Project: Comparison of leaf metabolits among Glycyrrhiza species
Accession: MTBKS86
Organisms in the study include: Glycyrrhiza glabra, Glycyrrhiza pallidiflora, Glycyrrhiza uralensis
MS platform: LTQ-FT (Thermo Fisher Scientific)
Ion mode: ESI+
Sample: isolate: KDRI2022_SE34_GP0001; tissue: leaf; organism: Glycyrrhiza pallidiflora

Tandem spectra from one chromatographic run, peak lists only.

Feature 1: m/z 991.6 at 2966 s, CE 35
405.2, 3.8
519.3, 8.6
551.4, 9.8
615.3, 5.5
681.4, 84.9
713.3, 100.0
829.5, 17.8
893.4, 7.4

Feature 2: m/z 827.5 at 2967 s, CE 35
465.3, 4.9
533.3, 88.5
535.3, 100.0
665.4, 3.1
757.5, 5.7

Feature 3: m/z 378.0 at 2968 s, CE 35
310.0, 100.0
321.2, 4.2

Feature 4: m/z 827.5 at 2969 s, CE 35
465.3, 4.5
533.3, 79.4
535.3, 100.0
757.4, 6.2

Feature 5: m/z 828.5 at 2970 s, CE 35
465.3, 4.1
533.3, 83.0
534.3, 21.4
535.3, 100.0
536.3, 28.5
757.4, 6.5
758.5, 3.5

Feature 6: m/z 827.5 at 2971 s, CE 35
465.3, 5.4
533.3, 78.9
535.3, 100.0
757.4, 6.9

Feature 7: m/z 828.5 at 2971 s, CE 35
465.3, 4.2
533.3, 75.1
534.3, 21.0
535.3, 100.0
536.3, 25.0
757.4, 6.0
758.4, 3.1

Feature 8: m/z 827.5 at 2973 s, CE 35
465.3, 4.6
533.3, 73.4
535.3, 100.0
757.4, 7.2

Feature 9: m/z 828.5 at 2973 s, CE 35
465.3, 4.8
533.3, 73.2
534.3, 19.2
535.3, 100.0
536.3, 25.9
757.4, 5.6

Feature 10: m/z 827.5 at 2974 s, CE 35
465.4, 4.8
533.3, 73.8
535.3, 100.0
757.4, 6.0

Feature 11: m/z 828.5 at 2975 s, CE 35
465.3, 5.1
533.3, 71.5
534.3, 25.8
535.3, 100.0
536.3, 38.5
757.5, 5.4
758.5, 3.8

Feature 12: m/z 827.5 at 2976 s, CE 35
465.3, 4.1
533.3, 67.7
535.3, 100.0
757.4, 7.1

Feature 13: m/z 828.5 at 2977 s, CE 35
465.3, 4.5
533.4, 65.9
534.3, 18.3
535.3, 100.0
536.3, 24.7
757.4, 5.4

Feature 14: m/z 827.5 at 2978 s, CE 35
465.3, 6.3
533.3, 67.0
535.3, 100.0
757.4, 5.5

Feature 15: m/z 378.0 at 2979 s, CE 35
310.0, 100.0

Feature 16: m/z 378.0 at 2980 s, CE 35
310.0, 100.0

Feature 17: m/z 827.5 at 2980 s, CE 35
465.2, 4.9
533.3, 67.9
535.3, 100.0
757.4, 7.4

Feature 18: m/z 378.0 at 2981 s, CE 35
310.0, 100.0

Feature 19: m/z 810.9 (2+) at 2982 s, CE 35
666.1, 14.2
680.1, 53.6
681.0, 4.3
722.4, 9.9
723.1, 5.7
727.7, 4.5
736.6, 100.0
737.4, 7.8
788.1, 18.8
793.4, 5.2
794.1, 4.0
801.7, 3.4
994.5, 4.4
1065.5, 8.4
1164.5, 17.6
1165.6, 10.4
1221.5, 7.5
1222.6, 4.2

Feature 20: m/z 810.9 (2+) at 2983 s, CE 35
665.9, 8.4
666.5, 6.5
679.9, 32.2
680.5, 22.7
722.7, 13.0
727.7, 4.3
736.6, 100.0
737.5, 7.5
788.1, 16.5
792.8, 3.5
793.5, 6.8
994.5, 4.4
1065.5, 6.9
1066.5, 3.6
1164.6, 16.2
1165.5, 9.0
1221.6, 5.7
1222.6, 4.3

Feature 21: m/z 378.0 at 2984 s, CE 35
309.9, 100.0

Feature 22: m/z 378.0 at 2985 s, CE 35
310.0, 100.0

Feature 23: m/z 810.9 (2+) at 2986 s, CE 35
665.8, 7.8
666.5, 7.2
679.8, 29.5
680.4, 24.5
722.6, 13.2
727.8, 4.3
736.6, 100.0
737.4, 9.6
787.9, 10.8
788.5, 9.9
793.2, 6.3
801.7, 3.5
994.5, 4.0
1065.5, 7.9
1164.5, 17.0
1165.6, 9.6
1221.5, 6.9
1222.6, 4.5

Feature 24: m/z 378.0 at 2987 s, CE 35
310.0, 100.0

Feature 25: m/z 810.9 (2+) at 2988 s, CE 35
665.9, 14.4
666.5, 12.6
679.8, 49.3
680.5, 42.4
722.4, 16.0
723.0, 13.8
727.7, 6.7
736.3, 100.0
737.0, 78.8
788.1, 27.1
793.6, 11.6
801.7, 7.7
994.5, 7.1
1065.5, 12.9
1164.5, 28.2
1165.5, 16.0
1221.6, 11.7
1222.5, 6.8

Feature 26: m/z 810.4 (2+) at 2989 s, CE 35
665.9, 8.4
666.5, 6.6
680.1, 46.7
681.0, 4.1
722.7, 13.7
727.7, 4.5
736.6, 100.0
737.4, 6.2
787.9, 10.8
788.6, 7.0
793.4, 6.0
994.5, 3.6
1065.5, 8.1
1066.5, 3.3
1164.5, 16.3
1165.6, 9.5
1221.5, 6.9
1222.6, 4.3

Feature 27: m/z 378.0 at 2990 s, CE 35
310.0, 100.0

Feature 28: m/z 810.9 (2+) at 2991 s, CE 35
666.1, 14.1
680.1, 52.7
681.1, 4.5
722.4, 7.6
723.1, 7.7
727.7, 5.6
736.6, 100.0
737.4, 7.6
788.1, 18.9
793.6, 7.1
801.6, 3.9
994.5, 4.1
1065.5, 8.5
1066.5, 3.6
1164.5, 19.2
1165.5, 9.0
1221.5, 7.0
1222.6, 4.7

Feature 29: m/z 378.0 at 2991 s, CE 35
310.0, 100.0

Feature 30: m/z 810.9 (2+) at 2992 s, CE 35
665.9, 14.9
666.5, 11.8
680.1, 84.3
681.0, 6.9
722.6, 22.7
727.7, 8.1
736.4, 100.0
737.0, 73.9
788.1, 27.8
793.5, 12.1
801.7, 5.6
994.5, 7.8
1065.5, 13.1
1066.5, 6.1
1164.5, 28.2
1165.5, 16.0
1221.6, 13.0
1222.6, 7.0
